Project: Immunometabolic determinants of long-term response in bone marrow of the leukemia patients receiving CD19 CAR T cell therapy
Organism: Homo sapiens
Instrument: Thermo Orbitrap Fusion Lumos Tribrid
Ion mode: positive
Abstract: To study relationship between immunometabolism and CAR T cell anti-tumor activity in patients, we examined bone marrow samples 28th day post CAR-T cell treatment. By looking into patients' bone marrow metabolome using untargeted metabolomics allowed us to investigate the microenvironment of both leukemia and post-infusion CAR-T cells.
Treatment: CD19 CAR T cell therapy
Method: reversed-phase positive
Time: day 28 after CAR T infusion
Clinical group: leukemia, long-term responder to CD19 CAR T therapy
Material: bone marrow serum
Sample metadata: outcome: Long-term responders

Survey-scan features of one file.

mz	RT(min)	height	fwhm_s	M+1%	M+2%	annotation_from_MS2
1089.7493	8.07	5.6e6	2	-	-
1016.0555	8.07	5.3e6	4	-	-
1328.0679	8.07	5.2e6	3	-	-
1162.0599	8.07	4.9e6	3	-	-
1438.9058	8.07	4.7e6	2	-	-
1337.7642	8.07	4.7e6	4	-	-
1233.4944	8.07	4.5e6	3	-	-
915.7890	8.07	4.5e6	3	-	-
1449.5780	8.07	4.4e6	5	-	-
915.5766	8.07	4.4e6	3	-	-
1015.6421	8.08	1.5e7	2	-	-
1079.1814	8.08	1.4e7	3	-	-
1233.2061	8.08	1.2e7	3	-	-
1015.7600	8.08	1.2e7	3	-	-
1015.8788	8.08	1.2e7	4	-	-
1015.8198	8.08	1.1e7	3	-	-
1078.9937	8.08	9.2e6	3	-	-
1233.0635	8.08	8.9e6	3	-	-
1438.6572	8.08	8.0e6	3	-	-
1338.0743	8.08	7.4e6	3	-	-
1089.9344	8.08	6.5e6	3	-	-
1150.8590	8.08	6.4e6	4	228	-
1449.0737	8.08	6.0e6	4	177	-
1078.8697	8.08	5.8e6	3	107	-
1232.9190	8.08	5.1e6	3	201	-
959.3291	8.08	5.1e6	3	-	-
966.2759	8.08	5.0e6	3	110	-
1337.6082	8.08	4.8e6	3	-	-
1236.1380	8.08	4.7e6	4	-	-
1015.5236	8.08	4.7e6	3	-	-
1022.9972	8.08	4.6e6	3	-	-
1151.2613	8.09	9.3e6	3	-	-
1151.3289	8.09	7.7e6	3	-	-
1150.7267	8.09	6.2e6	5	-	-
1079.4944	8.09	5.8e6	4	-	-
1242.0646	8.09	5.7e6	4	-	-
1079.4343	8.09	5.6e6	3	-	-
966.7220	8.09	5.5e6	6	39	-
226.1804	8.20	6.5e6	3	-	-	C13H24NO2+
412.2847	8.31	9.2e6	2	26	-	C26H38NO3+
466.3160	8.31	7.2e6	3	28	-	glycocholic acid, C26H43NO6 [M+H]+
430.2951	8.31	5.6e6	2	-	-	C26H40NO4+
274.2740	8.33	1.4e7	2	19	-
414.3003	8.33	5.0e6	3	-	-	C26H40NO3+
523.3586	8.48	8.3e6	64	-	-
583.2549	8.52	3.2e7	2	34	6
583.7565	8.52	6.5e6	2	-	-
522.3552	8.53	2.8e7	67	-	-	LPC 18:1, C26H52NO7P [M+H]+
228.1960	8.65	1.0e7	5	15	-	C13H26NO2+
512.3344	8.65	5.5e6	3	25	-
255.1775	8.70	6.7e6	51	-	-
496.3397	8.73	3.6e7	60	30	-	LPC 16:0, C24H50NO7P [M+H]+
591.3175	8.73	4.5e6	2	27	-
158.1539	8.74	8.1e6	3	9	-	C9H20NO+
355.2631	8.75	2.5e7	2	26	-
373.2736	8.75	1.5e7	2	25	-
426.3215	8.75	7.9e6	2	25	-	cholic acid, C24H40O5 [M+NH4]+
414.3004	8.84	5.0e7	3	28	5	C26H40NO3+
432.3108	8.84	2.1e7	2	29	5	C26H42NO4+
450.3213	8.84	1.6e7	2	29	-	Glycoursodeoxycholic acid, C26H43NO5 [M+H]+
472.3031	8.84	5.1e6	2	22	-
286.1439	9.00	3.9e7	2	19	-
376.2594	9.03	9.8e7	3	22	3	C21H34N3O3+
393.2861	9.03	2.4e7	3	25	-
421.3175	9.03	1.1e7	3	24	-
398.2414	9.03	7.0e6	3	21	-
463.2328	9.04	4.9e6	2	31	-	C25H35O8+
327.0082	9.06	6.0e6	3	10	108	C9H19Cl3O4P+
415.2116	9.24	4.1e7	2	27	4
432.2381	9.24	1.3e7	2	27	5
460.2694	9.24	1.2e7	3	30	5	C26H38NO6+
437.1934	9.24	1.0e7	2	24	-
377.1665	9.34	5.9e6	3	26	-
112.0179	9.37	5.8e6	20	-	-
426.3579	9.38	7.5e6	2	28	-	C25H48NO4+
357.2789	9.40	1.7e8	2	26	4	C24H37O2+
785.5921	9.40	2.3e7	2	57	15	C48H81O8+
375.2893	9.40	6.9e6	2	26	-
491.2448	9.40	6.5e6	3	42	10
339.2683	9.40	5.2e6	2	28	-
490.2462	9.40	4.5e6	3	-	-
510.3554	9.44	6.5e6	16	-	-
611.2863	9.53	5.4e6	2	36	-
241.1984	9.53	5.4e6	51	-	-
529.3820	9.55	4.8e6	8	54	-
762.5571	9.56	5.2e6	7	39	12
507.3687	9.59	5.1e6	7	51	-
624.4422	9.60	4.8e6	7	67	-
718.5310	9.60	4.7e6	7	44	11
485.3558	9.63	5.2e6	7	44	-
602.4294	9.64	5.3e6	8	70	-
580.4162	9.67	6.4e6	7	59	-
674.5048	9.67	4.5e6	7	38	9
558.4029	9.70	7.7e6	7	56	-
675.4760	9.71	4.5e6	8	76	-
542.3242	9.72	6.6e6	3	31	-	LPC 20:5, C28H48NO7P [M+H]+
199.1693	9.74	6.2e6	3	13	-
112.0179	9.75	9.5e6	6	-	-
116.9619	9.75	4.8e6	4	-	-
536.3900	9.76	6.5e6	8	65	-
653.4634	9.76	5.4e6	8	68	-
820.5989	9.76	5.1e6	7	44	13
478.2929	9.77	6.6e6	3	28	-
526.2927	9.79	1.7e7	2	33	5	C27H45NO7P+
631.4500	9.79	5.8e6	7	-	-
468.3084	9.80	1.4e7	4	25	5	LPC 14:0, C22H46NO7P [M+H]+
776.5725	9.80	5.4e6	7	42	10
514.3767	9.80	5.4e6	7	63	-
609.4369	9.81	7.1e6	7	64	-
518.3241	9.82	5.8e6	7	33	-	LPC 18:3, C26H48NO7P [M+H]+
492.3638	9.82	5.6e6	7	50	-
502.2930	9.85	3.1e7	3	29	5
116.9619	9.86	5.6e6	6	-	-
587.4241	9.87	6.4e6	8	70	-
478.2928	9.89	9.4e7	2	26	5
682.4842	9.89	5.1e6	6	71	-
337.2738	9.89	4.6e6	2	23	-	C21H37O3+
565.4108	9.90	7.2e6	7	59	-
660.4710	9.93	5.4e6	7	74	-
543.3978	9.95	6.5e6	7	51	-
638.4580	9.95	5.7e6	8	70	-
144.9568	9.99	4.5e6	27	-	-
494.3242	10.00	3.1e7	5	27	-
616.4448	10.00	5.8e6	8	63	-
521.3845	10.00	5.4e6	7	53	-
484.2542	10.04	6.3e6	3	24	-
568.3397	10.05	1.3e7	4	32	9	LPC 22:6, C30H50NO7P [M+H]+
594.4319	10.05	5.4e6	8	70	-
111.5202	10.06	1.5e7	2	-	-
112.0185	10.06	1.3e7	2	-	-
100.5112	10.06	1.2e7	2	-	-
291.2532	10.07	1.2e8	3	17	1
308.2798	10.07	6.0e7	3	16	1	C16H38NO4+
335.2793	10.07	5.6e7	2	19	2	C18H39O5+
313.2351	10.07	4.3e7	3	18	2
352.3058	10.07	4.1e7	3	20	3	C18H42NO5+
336.3109	10.07	2.1e7	3	21	-
357.2612	10.07	1.7e7	2	19	-
380.3370	10.07	1.3e7	2	17	-
572.4186	10.08	4.7e6	8	70	-
112.0186	10.10	1.2e7	2	-	-
504.3087	10.10	5.8e6	3	26	-	LPE 20:3, C25H46NO7P [M+H]+
112.0179	10.12	1.6e7	3	-	-
116.9619	10.12	6.8e6	19	-	-
550.4056	10.14	4.4e6	6	56	-
544.3397	10.15	7.0e7	4	32	6	LPC 20:4, C28H50NO7P [M+H]+
350.3264	10.18	5.9e6	5	22	-
305.2689	10.19	1.6e7	5	17	-
112.0179	10.19	1.5e7	8	-	-
322.2953	10.19	1.1e7	5	19	-
327.2507	10.19	5.0e6	6	23	-
454.2928	10.20	1.9e7	3	21	4	LPE 16:0, C21H44NO7P [M+H]+
116.9619	10.22	6.7e6	3	-	-
112.0186	10.24	1.4e7	2	-	-
115.9641	10.25	4.4e6	10	-	-
100.5111	10.26	1.5e7	2	-	-
116.9619	10.26	7.5e6	13	-	-
157.9885	10.26	7.2e6	84	-	-
784.5843	10.28	4.7e6	92	-	-
520.3398	10.29	2.6e8	6	29	5	LPC 18:2, C26H50NO7P [M+H]+
774.5638	10.29	2.2e7	40	-	-
288.6337	10.29	1.3e7	6	-	-
289.1330	10.29	1.2e7	6	50	-
758.5688	10.29	1.1e7	96	-	-	PC 34:2, C42H80NO8P [M+H]+
542.3217	10.29	7.1e6	6	28	-
756.5535	10.29	6.3e6	36	-	-	PC 34:3, C42H78NO8P [M+H]+
577.2581	10.29	6.3e6	7	36	-
548.7996	10.30	6.5e6	4	72	-
775.5673	10.34	1.1e7	34	-	-
798.5636	10.34	5.7e6	109	-	-	C44H81NO9P+
480.3085	10.35	2.4e7	3	26	-	LPE 18:1, C23H46NO7P [M+H]+
575.2557	10.36	1.2e7	2	45	-
111.0202	10.39	3.8e7	110	-	-
112.0179	10.39	1.5e7	4	-	-
100.5099	10.40	1.6e7	14	-	-
800.5787	10.41	6.8e6	64	-	-
759.5723	10.41	5.2e6	96	41	12
311.6618	10.45	5.2e6	18	43	-
100.0111	10.46	4.9e7	76	-	-
111.5191	10.46	2.0e7	76	-	-
116.9619	10.46	6.8e6	10	-	-
524.3710	10.47	1.2e8	22	30	6	LPC 18:0, C26H54NO7P [M+H]+
112.0179	10.47	1.4e7	4	-	-
100.5099	10.52	1.4e7	36	-	-
221.1168	10.56	5.8e6	3	-	-
112.0179	10.59	1.5e7	24	-	-
556.4417	10.62	5.0e6	2	34	-
116.9619	10.63	5.6e6	8	-	-
269.0995	10.70	4.7e7	3	18	5	C17H17OS+
123.0804	10.76	4.4e6	9	-	-	C8H11O+
546.3550	10.79	9.8e6	18	33	7	C26H54NNaO7P+
570.4575	10.79	4.4e6	5	34	-	C29H64NO9+
526.4311	10.81	4.6e6	5	-	-
682.3627	10.82	6.5e6	3	39	-
482.4050	10.82	4.7e6	6	-	-	C25H56NO7+
637.3052	10.83	1.3e7	3	37	9
123.0804	10.92	5.2e6	8	-	-	C8H11O+
124.0869	10.93	1.4e7	2	-	-
123.0804	10.99	4.9e6	3	-	-	C8H11O+
235.1325	11.00	9.5e6	3	-	-
